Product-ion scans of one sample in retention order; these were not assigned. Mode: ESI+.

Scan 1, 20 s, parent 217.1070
strong (>30%): 111.044 155.070 173.083 217.110
medium (5-30%): 83.050 87.045 101.061 129.056 156.075 158.083 199.099
weak (<5%): 95.051 105.140 124.127 203.147

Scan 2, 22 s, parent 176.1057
strong (>30%): 82.053 134.073 135.079 150.055 176.105
medium (5-30%): 83.057 83.062 88.023 93.046 94.054 95.062 108.070 136.065 159.083 161.083
weak (<5%): 81.071 85.896 107.087 153.980

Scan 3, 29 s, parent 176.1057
strong (>30%): 95.062 134.073 135.079 150.055 176.106
medium (5-30%): 82.054 83.062 88.023 93.046 94.054 104.090 107.087 108.069 120.057 122.060 135.118

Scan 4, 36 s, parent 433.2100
strong (>30%): 155.070 433.207
medium (5-30%): 83.051 105.071 111.044 156.074 173.081 178.053 217.107 389.188
weak (<5%): 85.030 101.061 120.082 122.098 127.076 129.056 147.046 150.056 163.040 174.086 179.055 180.169 191.109 193.088 218.112 221.895 237.115 252.053

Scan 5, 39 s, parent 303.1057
strong (>30%): 202.108 303.105
medium (5-30%): 85.030 101.060 102.093 127.041 142.086 145.051 162.078 163.039 184.097 203.056 203.113
weak (<5%): 81.035 85.066 88.114 97.030 99.045 109.030 123.118 124.077 137.062 141.054 161.014 213.042 245.054 253.886 285.099

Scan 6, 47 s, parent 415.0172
strong (>30%): 163.039 201.010 219.017 244.996 263.007
medium (5-30%): 85.030 92.926 105.071 122.097 127.040 172.992 173.014 175.030 184.955 186.993 216.982 237.031 260.093 310.987 373.930

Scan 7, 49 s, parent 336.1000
strong (>30%): 336.105
medium (5-30%): 163.039
weak (<5%): 81.034 88.077 105.020 105.071 122.098 164.008 213.884 221.882 288.142

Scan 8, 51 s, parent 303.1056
strong (>30%): 102.093 303.105
medium (5-30%): 85.030 101.060 123.118 142.088 163.039 184.099
weak (<5%): 81.071 97.030 103.096 127.040 253.886 259.004

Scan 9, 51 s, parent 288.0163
strong (>30%): 158.974 163.041 181.990 200.985 267.043
medium (5-30%): 90.978 113.965 131.976 132.959 135.045 139.041 150.993 155.977 159.971 165.997 176.986 182.995 200.003 201.988 218.998 224.003 228.982 242.015 249.032 265.005 267.010 272.048
weak (<5%): 161.015

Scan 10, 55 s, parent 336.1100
strong (>30%): 336.105
medium (5-30%): 163.041
weak (<5%): 85.030 88.077 127.040 213.045 259.845

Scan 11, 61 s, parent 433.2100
strong (>30%): 155.070
medium (5-30%): 83.051 111.046 129.056 156.076 163.041 173.083 217.107 219.105 237.112 389.180 433.208
weak (<5%): 94.925 97.873 101.061 113.061 127.077 152.075 174.087 180.013 191.109 193.089 198.025 212.162 213.154 218.114 255.020

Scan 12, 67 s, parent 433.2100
strong (>30%): 155.070 433.207
medium (5-30%): 83.050 111.046 129.056 156.074 163.039 173.081 191.110 217.107 219.105 237.112 389.180
weak (<5%): 83.086 85.030 101.061 127.077 153.056 177.093 179.072 180.013 191.094 193.089 199.098 218.113 255.021 324.028 429.080

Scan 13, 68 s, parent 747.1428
strong (>30%): 163.039 231.011 393.054
medium (5-30%): 145.030 164.044 185.023 215.055 237.011 255.022 273.033 377.091 411.068 429.025 429.080 430.082 573.099 747.151
weak (<5%): 129.977 550.106

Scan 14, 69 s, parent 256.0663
strong (>30%): 145.035 169.035 187.045
medium (5-30%): 163.041 170.036 171.035 188.047 189.046 192.053 210.064 251.061
weak (<5%): 87.045 93.071 127.026 146.037 150.820 167.021 168.052 173.102 193.054 215.043 233.052 245.818 252.065

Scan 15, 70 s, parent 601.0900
strong (>30%): 163.039
medium (5-30%): 164.044 234.972 252.984 303.000 330.995 363.021 409.022
weak (<5%): 106.875 145.030 156.965 182.965 200.985 276.985 306.069 342.841 410.033 427.035 427.817 429.078 435.497 524.194 537.134 583.085

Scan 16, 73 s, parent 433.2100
strong (>30%): 155.070 433.207
medium (5-30%): 83.051 111.044 156.076 173.081 193.089 217.110 219.105 237.112 389.181
weak (<5%): 85.030 101.061 127.076 129.056 149.097 150.056 163.041 167.073 177.093 191.109 204.799 208.063 216.978 218.112 272.025 272.116 360.876

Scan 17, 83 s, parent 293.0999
strong (>30%): 293.099
medium (5-30%): 85.029 87.045 147.046

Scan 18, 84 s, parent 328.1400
strong (>30%): 166.086
medium (5-30%): 85.030 138.093 150.093 163.041 167.090
weak (<5%): 96.082 97.029 100.992 110.098 113.955 120.082 127.041 148.041 168.103 197.817 213.143 214.870 228.982 250.316 264.990 283.121

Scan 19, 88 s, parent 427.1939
strong (>30%): 427.193
medium (5-30%): 85.029 147.046
weak (<5%): 101.947 127.040 163.041 163.062 267.718

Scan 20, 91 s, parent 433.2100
strong (>30%): 155.070 237.112 433.210
medium (5-30%): 83.051 111.045 147.046 156.074 163.041 173.081 177.094 179.073 191.107 193.086 198.025 217.107 219.105 259.980 272.027 389.180
weak (<5%): 85.030 127.076 129.056 135.045 149.097 153.056 208.062 238.118 287.003

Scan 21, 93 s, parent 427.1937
strong (>30%): 427.194
medium (5-30%): 147.044
weak (<5%): 108.859 119.051 163.039 221.281

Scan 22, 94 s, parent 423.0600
strong (>30%): 147.044 239.027 333.029
medium (5-30%): 119.050 143.003 148.049 161.014 163.040 186.993 213.045 221.015 224.058 225.150 251.975 257.037 289.044 307.052 315.022 331.054 333.068 413.080 414.086
weak (<5%): 91.055 196.062 197.066 207.140 225.060 316.025

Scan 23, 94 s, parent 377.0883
strong (>30%): 147.044 178.050 179.053 231.015 377.084
medium (5-30%): 85.030 163.041 169.028 177.009 185.023 197.045 215.052 359.078
weak (<5%): 78.912 97.029 106.035 197.065 236.145

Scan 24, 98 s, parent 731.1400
strong (>30%): 163.041 231.011 361.090 393.043
medium (5-30%): 147.046 178.052 185.024 232.018 362.097
weak (<5%): 76.068 164.044 196.063 215.056 230.990 252.072 334.678 380.098 394.050

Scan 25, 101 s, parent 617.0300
strong (>30%): 150.992 163.039 237.007 255.018 264.986 454.998
medium (5-30%): 119.003 131.003 132.983 135.045 145.030 149.014 158.996 164.044 169.004 177.007 190.989 209.000 220.996 236.985 238.013 247.016 273.032 282.997 322.997 409.015 436.996 456.010

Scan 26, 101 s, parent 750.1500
strong (>30%): 380.095
medium (5-30%): 163.039 218.046 381.099
weak (<5%): 135.045 147.045 164.045 177.056 185.045 219.047 231.015 380.026 380.050 382.105 393.048

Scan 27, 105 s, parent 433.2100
strong (>30%): 155.070 209.154 237.112 433.207
medium (5-30%): 83.050 85.030 111.046 125.098 129.056 135.044 149.098 156.074 163.039 167.072 173.081 177.092 179.070 191.107 191.143 193.086 208.061 209.122 217.110 219.102 227.165 231.015 238.119 389.182

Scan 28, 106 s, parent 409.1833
strong (>30%): 163.039 203.053 229.120 248.053
medium (5-30%): 145.030 177.055 185.044 204.059 230.127 247.061 249.058 371.270
weak (<5%): 76.956 85.869 116.028 147.046 201.039 240.918 345.002

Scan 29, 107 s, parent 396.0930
strong (>30%): 145.030 163.039 177.055 185.042 396.089
medium (5-30%): 117.035 127.040 135.045 164.044 182.083 203.056 206.045 207.067 210.079 231.051 271.112
weak (<5%): 85.030 166.088 178.061 203.836 205.997 231.015 232.075 233.018 233.081 234.040 289.816 305.109

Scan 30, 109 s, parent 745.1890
strong (>30%): 169.026 177.055 231.011 377.091 391.100
medium (5-30%): 145.028 147.046 163.039 166.052 178.052 194.048 196.063 197.043 199.040 208.063 215.053 377.049 378.089 380.103 392.103 393.050
weak (<5%): 185.022 212.058 230.990 232.017 373.094 378.051 391.053

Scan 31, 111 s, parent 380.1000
strong (>30%): 380.095
medium (5-30%): 145.028 147.046 163.039 177.055 185.042 218.042
weak (<5%): 89.040 117.034 119.050 135.046 146.033 164.045 178.061 200.032 218.022 219.045 255.020 269.034 271.107 273.032 299.107

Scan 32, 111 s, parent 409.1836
strong (>30%): 185.042 203.053 229.120 248.053
medium (5-30%): 145.030 147.046 163.040 177.057 201.039 230.126 231.103 247.062 266.985
weak (<5%): 85.030 127.040 154.845 197.909 204.058 218.976 231.138 246.052 249.057 249.112 284.273

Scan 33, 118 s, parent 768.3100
strong (>30%): 380.095 411.200
medium (5-30%): 218.042 381.098 410.105 411.121 412.203
weak (<5%): 102.093 178.051 184.171 185.042 200.033 203.054 248.053 380.026 382.102 409.189 410.192 411.031 412.036 412.118

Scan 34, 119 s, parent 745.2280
strong (>30%): 178.050 208.060
medium (5-30%): 150.055 179.053 180.066 196.060 209.064 226.071
weak (<5%): 149.096 191.142 193.037 194.044 197.064 207.138 209.154 227.075 227.127 380.095

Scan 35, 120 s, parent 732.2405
strong (>30%): 178.050 196.060 380.095
medium (5-30%): 150.055 179.053 197.064
weak (<5%): 85.030 166.050 178.028 194.045 218.046 296.065 377.095 380.050 411.199

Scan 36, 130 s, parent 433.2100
strong (>30%): 155.070 208.064 433.206
medium (5-30%): 83.051 85.030 111.046 127.040 129.056 149.098 156.076 173.081 177.094 191.109 193.086 209.117 209.156 217.107 219.102 224.059 226.074 237.112 265.988 389.189
weak (<5%): 85.066 180.066 196.062 209.065 225.062

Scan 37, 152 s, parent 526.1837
strong (>30%): 265.097 293.092 337.082 355.092 369.108
medium (5-30%): 237.106 263.081 264.093 266.101 291.081 294.103 295.111 303.049 309.087 310.097 311.102 319.077 323.103 325.124 327.103 338.087 339.097 370.111 371.122 387.126 388.129 476.144 477.155

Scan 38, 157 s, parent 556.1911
strong (>30%): 399.118 400.122
medium (5-30%): 293.093 295.107 303.050 339.098 353.120 367.092 368.100
weak (<5%): 85.030 127.040 267.115 279.081 280.085 287.058 296.115 308.084 311.107 321.094 323.109 325.086 325.120 341.117 369.112 371.127 399.045 399.071 401.135

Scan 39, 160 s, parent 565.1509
strong (>30%): 204.065 295.060 301.118 307.060 325.070 337.070 343.129 349.070 361.070 379.081 391.081 392.085 409.091 463.103 475.102 481.113 493.112 494.116 511.123 512.126 529.133
medium (5-30%): 363.085 410.095 421.092 427.102 439.102 482.116 530.137

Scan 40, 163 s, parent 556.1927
strong (>30%): 399.118 400.122
medium (5-30%): 295.107 339.097 353.113 367.092 368.097 401.127
weak (<5%): 85.030 265.101 267.117 279.076 280.083 293.092 294.099 296.112 308.083 311.102 312.112 321.086 323.102 325.086 325.123 340.101 341.117 349.088 369.105 371.123

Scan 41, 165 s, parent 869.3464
strong (>30%): 333.144
medium (5-30%): 136.077 166.086 204.065 273.127 334.148 351.098 351.161 353.119 355.131 371.131 383.130 472.158 504.187 518.202 536.212 657.251 658.273 680.245 681.262 713.291 730.281 731.297
weak (<5%): 122.061 138.093 339.138 366.124 625.241

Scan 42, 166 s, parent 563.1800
strong (>30%): 85.030 127.039 283.060 297.081 321.076 327.085 339.086 365.103 379.081 383.113 391.081 401.124 409.091 493.112 511.124 529.132
medium (5-30%): 103.041 145.051 163.060 271.060 295.060 307.065 309.075 322.079 325.071 349.070 384.115 481.122

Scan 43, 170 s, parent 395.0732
strong (>30%): 339.092 395.076
medium (5-30%): 323.055 324.065 325.077 339.053 340.095 353.070 367.088
weak (<5%): 123.118 135.896 143.096 202.109 297.081 311.059 312.070 313.075 349.074 354.074 368.088 377.071 379.086

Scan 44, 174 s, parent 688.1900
strong (>30%): 140.071 186.076 299.054 331.081
medium (5-30%): 142.052 214.074 313.039 315.055 323.060 329.070 331.046 332.090 349.077 351.051 367.086 377.073 395.076 480.092 481.101 506.108 524.118 525.131 527.156 542.139
weak (<5%): 84.045 114.056 196.063 300.063

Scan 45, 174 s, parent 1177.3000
strong (>30%): 437.084 455.094 599.136 600.139 601.150 602.154
medium (5-30%): 321.042 333.037 349.038 350.041 351.051 381.061 435.075 438.095 453.080 454.083 497.114
weak (<5%): 299.057 322.047 322.122 334.045 352.055 358.807 379.047 419.077 431.100 436.080 456.108

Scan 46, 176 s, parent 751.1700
strong (>30%): 85.029 299.055 395.076 413.087 431.097
medium (5-30%): 83.051 111.046 129.056 157.015 287.055 299.024 300.063 323.060 325.074 327.054 329.066 339.094 353.067 367.080 396.087 414.089 432.110 449.114 587.109 605.128
weak (<5%): 311.058 313.076 339.055

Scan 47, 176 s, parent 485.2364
strong (>30%): 485.236
medium (5-30%): 441.246 442.251
weak (<5%): 81.071 84.082 85.030 109.102 127.040 184.076 227.055 271.047 289.057 339.057 399.235 400.243 403.039 423.242

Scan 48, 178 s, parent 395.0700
strong (>30%): 283.065 323.056 379.090
medium (5-30%): 81.071 85.029 95.087 101.009 123.118 155.035 187.151 202.109 235.097 277.003 313.074 323.092 324.063 325.073 339.054 339.090 349.071 374.947

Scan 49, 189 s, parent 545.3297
strong (>30%): 545.329
weak (<5%): 85.030 121.103 207.068 295.064 320.989 321.171 339.054 379.086 391.085 407.082 409.096 430.220 481.119 493.121 511.133 515.327

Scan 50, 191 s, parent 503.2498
strong (>30%): 503.247
medium (5-30%): 81.071 85.030 307.264
weak (<5%): 95.087 101.087 107.087 109.103 119.087 121.102 123.118 125.062 127.040 133.103 135.118 141.130 145.050 147.119 153.129 187.043 277.926 289.257 299.059 323.060 341.068 471.227

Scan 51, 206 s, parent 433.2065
strong (>30%): 155.070 433.208
medium (5-30%): 83.051 111.044 151.041 156.076 173.081 217.107 353.065 379.089 389.189
weak (<5%): 81.071 83.086 85.030 101.061 123.119 125.097 127.040 127.077 129.056 169.052 202.109 313.073 349.132 353.164 367.142 397.098 399.169

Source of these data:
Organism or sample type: Zea mays
MS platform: Q-Exactive
Study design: Untargeted LC-MS/MS metabolomics of maize plants, with healthy and infected groups and a set of tissue-type samples. The design appears to compare healthy with infected plants.
Sample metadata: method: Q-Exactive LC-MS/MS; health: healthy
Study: 3D-Maize I
Tags: Maize, Metabolomics, LC-MS/MS
